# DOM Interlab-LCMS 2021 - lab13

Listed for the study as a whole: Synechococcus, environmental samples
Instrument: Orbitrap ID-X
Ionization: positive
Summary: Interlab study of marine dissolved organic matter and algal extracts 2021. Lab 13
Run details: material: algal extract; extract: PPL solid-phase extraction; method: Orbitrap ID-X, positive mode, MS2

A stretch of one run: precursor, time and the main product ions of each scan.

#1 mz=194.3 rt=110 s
LARGE, >33%:
112.1 135.2 194.3
MEDIUM, 8-33%:
58.1 71.0 89.0 94.2 130.1 176.3
SMALL, <8%:
71.0 89.1 107.2 110.1 134.2 136.2 148.3 149.2 151.2 173.5 176.2 194.3 194.3

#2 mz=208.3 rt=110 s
LARGE, >33%:
85.0 208.3
MEDIUM, 8-33%:
103.1 121.1 126.1 144.1 190.2 208.4
SMALL, <8%:
57.0 135.2 149.1 149.2 150.2 167.2 173.5 173.5 179.3 185.1 190.3 191.3 208.2 208.3

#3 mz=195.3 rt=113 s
LARGE, >33%:
73.0 89.1 114.1 132.1 138.2 195.3 195.3
MEDIUM, 8-33%:
72.0 91.0 110.1 113.1 131.1 133.2 155.1 173.5 195.3 195.3
SMALL, <8%:
109.1 110.2 115.1 150.2 152.2

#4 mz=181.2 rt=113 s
LARGE, >33%:
117.1
MEDIUM, 8-33%:
58.0 99.1 112.1 135.3 140.1 181.3 181.3
SMALL, <8%:
55.0 72.2 79.1 93.2 107.2 121.2 127.1 130.1 135.2 140.1 163.3 173.5 181.3 181.3

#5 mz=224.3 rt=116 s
LARGE, >33%:
114.1 132.1 142.1 160.1 224.4
MEDIUM, 8-33%:
73.0 93.2 165.2
SMALL, <8%:
57.0 58.1 60.1 79.1 91.0 91.1 121.2 155.1 156.1 178.1 183.2 201.2

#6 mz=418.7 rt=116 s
LARGE, >33%:
71.2 85.2 111.2 129.2 149.2 201.3 401.6
MEDIUM, 8-33%:
101.2 147.2 173.5 183.3 202.3 239.4 329.5 402.6
SMALL, <8%:
69.2 76.9 266.5

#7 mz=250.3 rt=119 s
LARGE, >33%:
204.3 232.3
MEDIUM, 8-33%:
105.1 124.1 173.5 186.2 204.1 227.2 250.3 250.4
SMALL, <8%:
67.7 87.1 95.1 153.2 168.1 177.2 191.3 203.3 222.3 232.4 250.4 250.4

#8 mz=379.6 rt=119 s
LARGE, >33%:
232.3 233.3 250.3 251.3
MEDIUM, 8-33%:
173.5 234.3 252.3
SMALL, <8%:
71.0 71.2 73.9 89.5 104.5 105.1 110.0 124.3 128.9 142.7 170.8 178.0 204.3 289.1 363.7

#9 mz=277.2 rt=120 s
LARGE, >33%:
192.1 254.1 277.4
MEDIUM, 8-33%:
164.0 173.5 174.0 214.4 215.4 236.1 244.4 259.4 277.2
SMALL, <8%:
57.1 112.0 114.1 146.0 171.3 198.1 200.3 259.1 277.4 277.4

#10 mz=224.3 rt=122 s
LARGE, >33%:
114.1 132.1 142.1 160.1 224.4
MEDIUM, 8-33%:
73.0 93.2 121.2 165.2
SMALL, <8%:
57.0 58.1 60.1 79.1 91.0 91.1 155.1 156.1 178.1 183.2 201.2

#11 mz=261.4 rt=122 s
LARGE, >33%:
72.2 84.1 118.2 144.2
MEDIUM, 8-33%:
173.5 184.3 198.3 244.4 261.4
SMALL, <8%:
55.1 56.1 56.9 60.9 100.1 116.2 131.1 156.3 173.5 188.9 227.2 247.8 261.4

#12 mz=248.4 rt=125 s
LARGE, >33%:
248.4 248.4
MEDIUM, 8-33%:
173.5 206.3 248.5
SMALL, <8%:
57.0 57.8 63.4 72.5 79.9 115.8 142.2 144.2 147.2 164.2 173.5 174.3 178.8 248.4
